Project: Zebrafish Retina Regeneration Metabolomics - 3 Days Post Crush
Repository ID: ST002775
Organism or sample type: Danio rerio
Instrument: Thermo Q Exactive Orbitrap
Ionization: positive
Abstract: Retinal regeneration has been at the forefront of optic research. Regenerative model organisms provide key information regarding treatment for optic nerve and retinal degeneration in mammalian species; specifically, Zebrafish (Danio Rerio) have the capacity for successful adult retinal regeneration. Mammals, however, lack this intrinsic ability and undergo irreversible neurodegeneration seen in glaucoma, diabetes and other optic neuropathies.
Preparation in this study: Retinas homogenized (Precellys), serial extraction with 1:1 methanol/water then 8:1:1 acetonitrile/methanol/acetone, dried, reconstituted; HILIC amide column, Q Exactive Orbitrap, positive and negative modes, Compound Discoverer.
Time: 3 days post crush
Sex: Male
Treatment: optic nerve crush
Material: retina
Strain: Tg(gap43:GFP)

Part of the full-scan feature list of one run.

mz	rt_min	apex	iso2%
194.165	3.92	4.3e6	-
202.180	3.94	8.8e7	1
203.183	3.94	9.8e6	-
164.093	3.95	1.1e8	-
522.355	3.95	3.0e7	-
112.051	3.95	1.1e7	-
152.057	3.99	2.0e7	-
214.134	3.99	8.2e6	-
137.046	4.01	1.4e8	-
496.339	4.01	3.0e7	4
217.107	4.01	5.6e6	-
524.371	4.02	1.2e7	5
152.057	4.04	1.2e8	-
537.169	4.04	1.4e7	4
559.151	4.04	9.0e6	4
327.141	4.04	4.4e6	-
291.070	4.06	8.9e6	-
114.092	4.06	7.6e6	-
313.125	4.06	5.5e6	-
269.088	4.08	6.0e7	1
351.185	4.08	1.7e7	5
138.049	4.08	1.1e7	-
230.121	4.08	6.8e6	5
166.086	4.08	6.7e6	-
137.046	4.09	2.1e8	-
307.044	4.09	6.1e6	8
245.186	4.09	4.3e6	-
420.137	4.11	2.6e7	1
442.119	4.11	1.3e7	2
152.057	4.15	5.3e8	-
266.138	4.15	2.2e7	1
126.066	4.15	1.2e7	-
325.088	4.16	2.1e7	-
180.149	4.16	1.9e7	1
152.057	4.18	5.5e8	-
303.106	4.18	5.1e7	-
246.170	4.18	3.4e7	1
174.039	4.18	3.4e7	-
153.060	4.18	3.1e7	-
122.097	4.18	1.6e7	-
190.012	4.18	1.5e7	8
153.054	4.18	1.0e7	-
627.186	4.20	1.2e7	3
223.108	4.20	7.6e6	-
217.107	4.20	5.6e6	-
122.097	4.23	1.4e7	-
211.105	4.23	6.4e6	-
225.134	4.23	5.4e6	-
337.169	4.23	4.1e6	4
150.077	4.27	8.4e6	-
328.136	4.27	7.9e6	-
104.107	4.32	5.3e6	-
161.092	4.32	4.2e6	-
147.076	4.32	3.7e6	-
150.077	4.34	7.4e7	-
137.046	4.34	5.1e7	-
217.107	4.34	5.5e6	-
182.067	4.36	1.6e7	10
181.108	4.36	9.0e6	-
180.051	4.37	2.3e7	-
198.062	4.37	3.9e6	-
104.107	4.41	2.6e9	-
104.107	4.42	2.6e9	-
105.111	4.42	1.5e8	-
243.183	4.42	1.1e7	35
104.107	4.46	2.7e9	-
105.111	4.46	1.4e8	-
238.093	4.49	2.7e7	-
104.107	4.51	1.4e9	-
126.022	4.51	1.6e7	4
168.032	4.53	1.4e7	4
104.107	4.55	9.7e8	-
138.055	4.55	1.0e7	-
254.161	4.55	4.1e6	-
205.097	4.56	1.2e8	1
188.070	4.56	1.1e8	1
126.101	4.58	9.4e6	-
198.043	4.58	5.1e6	-
166.086	4.60	1.8e7	-
120.081	4.60	7.4e6	3
243.183	4.62	1.3e7	-
125.098	4.62	8.0e6	-
138.055	4.63	3.4e8	-
166.086	4.63	6.5e7	-
127.123	4.63	1.1e7	-
139.058	4.65	2.5e7	-
194.088	4.65	9.3e6	-
84.081	4.65	5.7e6	-
384.772	4.65	4.0e6	-
120.081	4.67	3.9e7	-
109.075	4.67	7.2e6	-
217.107	4.67	5.2e6	-
138.055	4.69	3.1e8	-
127.123	4.69	1.1e8	-
172.106	4.70	6.2e8	-
126.101	4.70	2.3e8	-
166.086	4.70	1.0e8	-
120.081	4.70	4.4e7	-
171.103	4.70	3.4e7	-
112.051	4.70	1.9e7	-
84.081	4.70	1.9e7	-
155.080	4.70	9.5e6	-
137.069	4.70	5.3e6	-
126.101	4.72	2.0e8	-
127.123	4.72	1.1e8	-
232.154	4.72	4.2e7	1
244.093	4.76	4.1e7	1
309.138	4.77	3.5e7	5
188.074	4.77	2.1e7	3
487.178	4.77	2.0e7	3
266.074	4.77	1.2e7	-
250.093	4.77	5.1e6	-
120.102	4.79	4.1e6	-
104.107	4.88	1.3e7	-
217.107	4.88	5.5e6	-
152.057	4.90	1.0e8	-
129.102	4.90	3.8e6	-
132.102	4.91	8.2e6	-
284.099	4.93	1.1e8	1
567.190	4.93	1.1e7	4
86.097	4.95	1.4e7	-
226.155	4.97	4.3e6	-
153.060	4.98	6.2e6	-
132.102	5.00	7.2e7	-
589.172	5.00	4.6e6	4
133.105	5.00	4.4e6	-
86.097	5.02	1.7e7	-
306.081	5.02	1.2e7	1
152.118	5.02	4.7e6	-
322.055	5.02	4.4e6	8
254.088	5.09	1.6e7	-
276.070	5.09	1.4e7	1
236.078	5.09	6.8e6	-
292.044	5.09	4.8e6	7
114.092	5.12	7.8e6	-
266.096	5.12	4.7e6	-
175.071	5.14	6.5e6	-
117.102	5.14	5.8e6	-
100.076	5.14	4.8e6	-
176.164	5.14	4.3e6	-
91.114	5.16	2.2e8	-
90.110	5.16	8.3e6	11
138.122	5.18	9.4e8	-
91.114	5.18	2.2e8	-
137.119	5.18	3.7e7	10
152.118	5.19	4.1e6	-
230.139	5.21	1.5e7	-
334.176	5.21	5.7e6	-
122.071	5.23	7.3e6	-
217.107	5.23	5.0e6	-
204.087	5.23	3.6e6	-
91.114	5.24	1.5e8	-
144.048	5.26	2.2e7	-
218.028	5.26	1.5e7	-
244.079	5.26	7.4e6	-
122.071	5.30	5.9e8	-
266.111	5.30	1.0e7	110
265.111	5.31	2.0e9	4
144.048	5.31	1.9e8	4
266.109	5.31	2.3e7	48
145.051	5.31	1.1e7	-
123.068	5.31	5.8e6	-
139.098	5.31	5.5e6	-
218.139	5.33	2.5e7	1
206.886	5.38	7.7e6	21
290.847	5.38	7.0e6	-
259.155	5.40	6.2e6	-
138.091	5.40	4.0e6	-
122.925	5.44	2.8e7	16
206.886	5.47	6.0e6	-
138.102	5.49	6.1e7	-
139.106	5.49	4.5e6	-
138.102	5.51	6.1e7	-
123.055	5.52	3.2e7	-
114.092	5.52	6.0e6	-
255.097	5.54	5.1e7	1
217.107	5.54	4.7e6	-
123.055	5.56	3.3e7	-
144.102	5.66	3.6e7	-
132.102	5.66	2.1e7	-
114.092	5.66	6.4e6	-
278.124	5.66	4.8e6	-
300.106	5.70	4.1e6	-
146.092	5.72	6.8e6	-
156.042	5.72	4.8e6	8
118.086	5.73	1.7e9	-
119.090	5.73	8.4e7	1
257.147	5.73	2.9e7	-
148.004	5.73	2.2e7	-
235.165	5.73	4.2e6	-
140.068	5.75	3.7e8	-
141.071	5.75	1.8e7	-
126.022	5.77	1.5e8	-
169.986	5.77	7.4e7	6
160.133	5.77	2.4e7	-
226.951	5.77	1.7e7	-
217.107	5.77	4.0e6	-
118.086	5.79	1.1e9	-
104.071	5.79	3.5e7	-
305.960	5.79	2.7e7	6
